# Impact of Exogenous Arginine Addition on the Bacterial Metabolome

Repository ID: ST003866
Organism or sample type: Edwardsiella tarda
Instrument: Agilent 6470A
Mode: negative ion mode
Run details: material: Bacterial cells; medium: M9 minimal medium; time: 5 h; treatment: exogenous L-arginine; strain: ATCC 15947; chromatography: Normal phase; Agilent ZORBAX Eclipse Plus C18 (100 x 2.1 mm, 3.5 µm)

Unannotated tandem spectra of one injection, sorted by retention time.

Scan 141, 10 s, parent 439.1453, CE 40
87.9241   243
99.9244   414
103.9193   542
175.8486   259
193.8599   261
195.8746   233
263.7758   356
267.8048   219
279.7700   311
283.8021   999

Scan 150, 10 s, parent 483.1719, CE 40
102.9474   999
130.8876   484
146.9375   991
174.8774   874
174.9550   755
190.9281   901
218.8679   759
219.7513   508
262.8581   369
280.8701   432

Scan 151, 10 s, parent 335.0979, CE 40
87.9241   523
99.9247   471
101.9505   337
102.9476   999
103.9191   452
145.9408   403
146.9375   960
189.9316   272
189.9565   459
190.9274   624

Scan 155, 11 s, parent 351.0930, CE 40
87.9240   406
100.9522   153
102.9475   666
103.9190   564
146.9374   548
161.9611   410
190.9276   373
205.9513   999
220.1599   152
283.8013   219

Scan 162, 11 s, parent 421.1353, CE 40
99.9246   999
102.9476   291
103.9192   143
115.9197   154
146.9376   280
174.8778   188
188.8576   250
218.8676   143
253.2169   325
274.8580   302

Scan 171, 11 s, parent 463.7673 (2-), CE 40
99.9243   175
220.0891   419
263.7761   134
267.2323   627
267.8069   145
279.7682   252
283.8009   999
351.7902   196
369.8008   258
395.7815   231

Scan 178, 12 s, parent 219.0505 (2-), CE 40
87.9241   663
99.9243   117
101.9232   144
103.9190   999
104.9270   198
130.8876   682
130.9426   217
174.8778   576
175.9765   94
178.8725   115

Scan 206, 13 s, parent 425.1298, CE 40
87.9240   659
103.9189   678
146.8826   953
176.8569   568
190.8728   825
193.8599   508
212.8783   517
278.8533   999
308.8087   754
352.7984   664

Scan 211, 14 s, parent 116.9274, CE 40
59.0126   8
73.0283   14
99.9246   196
100.9248   27
116.9277   999

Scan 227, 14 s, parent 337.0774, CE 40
58.9578   82
87.9241   193
102.9476   999
103.9189   141
130.8875   102
146.9376   954
174.8778   109
190.9278   568
218.8687   99
219.7618   76

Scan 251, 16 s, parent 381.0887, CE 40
78.9577   508
87.9242   405
102.9476   514
103.9190   466
190.9277   396
208.0372   391
283.8000   418
292.8361   488
339.0779   999
381.0901   887

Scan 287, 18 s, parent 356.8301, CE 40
189.1294   577
194.2096   562
224.0585   999
224.0798   775

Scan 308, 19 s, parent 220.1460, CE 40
128.1508   12
148.0514   32
178.0990   14
205.1224   236
220.1463   999

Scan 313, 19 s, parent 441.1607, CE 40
150.9617   918
242.2551   971
297.8987   935
313.3080   999

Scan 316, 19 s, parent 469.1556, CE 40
52.9863   150
127.1377   160
161.0925   147
174.8876   170
219.9099   999
265.7247   141

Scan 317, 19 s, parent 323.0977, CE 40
66.8958   428
199.9243   437
224.7912   999
311.9183   494

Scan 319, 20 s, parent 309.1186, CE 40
50.2728   251
60.2838   238
62.5959   226
71.3389   207
151.5005   258
221.7804   999

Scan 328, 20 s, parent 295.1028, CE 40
224.7826   740
224.8043   999

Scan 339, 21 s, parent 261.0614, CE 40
59.0129   507
72.9921   999
73.0282   515
99.0074   755
113.1487   481
220.9046   582
224.7897   899
261.0629   707

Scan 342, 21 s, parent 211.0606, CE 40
85.8707   631
95.0128   836
111.0076   795
211.0615   999

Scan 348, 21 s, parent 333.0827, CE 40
153.2998   195
163.1346   224
176.5074   201
221.5486   999

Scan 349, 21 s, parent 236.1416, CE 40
52.0709   98
120.0567   114
151.0752   221
221.0490   203
221.0755   328
221.1185   178
236.1414   999

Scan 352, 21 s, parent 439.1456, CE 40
66.0159   138
83.8912   165
104.8614   116
123.1429   131
137.0177   143
219.2375   999

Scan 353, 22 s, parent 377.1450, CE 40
50.9795   557
51.0051   493
67.8792   547
74.9237   586
79.0181   999
313.1971   744

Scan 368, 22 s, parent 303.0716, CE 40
62.0914   111
88.9258   115
219.2148   999
231.1432   117
246.1689   161

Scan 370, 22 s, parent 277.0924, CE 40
107.9760   977
249.1516   999

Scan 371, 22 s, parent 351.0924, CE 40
64.0533   897
174.9251   884
211.0713   870
220.2664   999

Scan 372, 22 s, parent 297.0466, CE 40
115.0193   139
149.0081   392
158.9228   145
162.1528   126
164.0180   141
213.8349   146
224.7983   341
264.9866   240
297.0463   999

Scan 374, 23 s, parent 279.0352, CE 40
71.0133   999
134.9465   842
221.2058   829

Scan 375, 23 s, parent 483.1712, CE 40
65.0540   394
142.1679   414
223.0436   774
223.0689   999
442.3242   442
474.1375   429

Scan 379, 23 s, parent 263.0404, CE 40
50.7096   167
53.1190   185
53.7400   187
71.0128   176
90.5467   182
104.2202   212
106.9702   190
114.5523   189
161.7322   230
220.4423   999

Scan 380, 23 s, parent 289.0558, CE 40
68.9969   156
169.0278   150
219.2150   306
219.2413   999

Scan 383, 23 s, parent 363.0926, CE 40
51.7896   630
79.0175   811
87.7064   636
92.7142   629
105.3019   649
159.6576   654
219.3660   575
219.3835   589
224.0004   587
224.8059   999

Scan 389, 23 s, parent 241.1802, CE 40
221.8438   831
241.1810   999

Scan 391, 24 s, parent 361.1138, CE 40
123.9678   997
180.1340   999
180.9822   935
218.8170   961

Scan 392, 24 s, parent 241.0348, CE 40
58.8992   999

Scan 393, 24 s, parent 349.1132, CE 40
183.1253   125
200.1292   157
214.0836   133
219.0742   999
219.1000   205

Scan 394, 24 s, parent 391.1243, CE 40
64.0315   507
219.0352   454
219.0495   425
219.0820   541
219.0948   462
224.7905   999
293.7980   485

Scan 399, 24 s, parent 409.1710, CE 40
54.0169   636
79.0177   999
92.9317   766
259.7091   689

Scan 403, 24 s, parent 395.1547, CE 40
51.2770   325
68.3419   368
220.3825   374
221.0948   630
221.1211   999
335.9125   395

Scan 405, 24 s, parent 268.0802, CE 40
57.0782   375
220.8004   463
224.7925   999
224.8145   523

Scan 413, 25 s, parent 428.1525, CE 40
68.9200   984
88.0246   936
115.8702   882
139.9466   846
275.7523   999

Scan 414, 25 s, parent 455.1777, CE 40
221.9260   587
224.7815   559
224.8036   999
297.1179   539

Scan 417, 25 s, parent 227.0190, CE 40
51.9943   999
118.0069   926

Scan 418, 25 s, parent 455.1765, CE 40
55.6599   258
70.4115   224
81.1675   260
162.3443   254
203.4637   307
221.4684   999
240.5087   280

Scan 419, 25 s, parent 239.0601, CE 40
65.9798   174
91.0209   141
101.0695   160
218.8985   999
223.0285   849

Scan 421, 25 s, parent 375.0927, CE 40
73.9205   107
109.1261   106
112.9526   96
119.9982   99
186.2398   111
219.0627   999

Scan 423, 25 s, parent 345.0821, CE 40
51.2811   199
55.4575   184
57.5597   192
63.9821   203
78.4713   205
100.9455   182
208.6120   198
219.5545   999
219.5807   324
303.4556   227

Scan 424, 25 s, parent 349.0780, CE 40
69.0870   231
179.9091   228
219.9034   999
219.9295   544
337.3626   219

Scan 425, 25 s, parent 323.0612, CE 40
53.4352   591
55.5126   615
86.5046   627
219.8865   618
224.7947   999
280.2591   629

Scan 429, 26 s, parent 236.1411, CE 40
59.0344   67
76.0780   75
151.0757   183
220.8901   260
236.1415   999

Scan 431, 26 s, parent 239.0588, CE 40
59.0131   131
115.0722   111
202.1862   127
203.2385   122
223.0284   999
223.0624   276
223.0852   239

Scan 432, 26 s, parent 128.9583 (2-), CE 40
68.9970   999
71.0125   101
72.9919   154
73.0282   88
85.0281   94
87.0073   90
96.9919   252
99.0075   124
113.9945   342
220.0347   125

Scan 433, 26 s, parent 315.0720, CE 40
65.1199   163
100.7715   192
144.2265   204
180.4258   176
196.0237   175
220.7774   999
230.2224   168

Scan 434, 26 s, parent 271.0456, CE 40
56.9736   150
219.2395   434
219.2661   999

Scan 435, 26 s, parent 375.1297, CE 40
52.0644   121
68.9538   118
71.0127   112
74.8783   112
219.0627   999
293.7172   128

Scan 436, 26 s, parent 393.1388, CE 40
86.9417   580
176.8758   497
219.0544   999
224.7848   879
224.8074   871
315.3260   584
319.0497   560
371.2878   567
373.8902   573

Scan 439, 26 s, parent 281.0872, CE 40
57.4247   460
110.3802   446
116.1087   503
190.4418   550
222.3586   999

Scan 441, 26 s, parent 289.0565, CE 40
83.0124   999
92.9705   774
106.9702   835

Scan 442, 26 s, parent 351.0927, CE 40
59.2874   124
188.8715   140
219.5594   999
252.8385   137
264.4604   134
291.7755   127
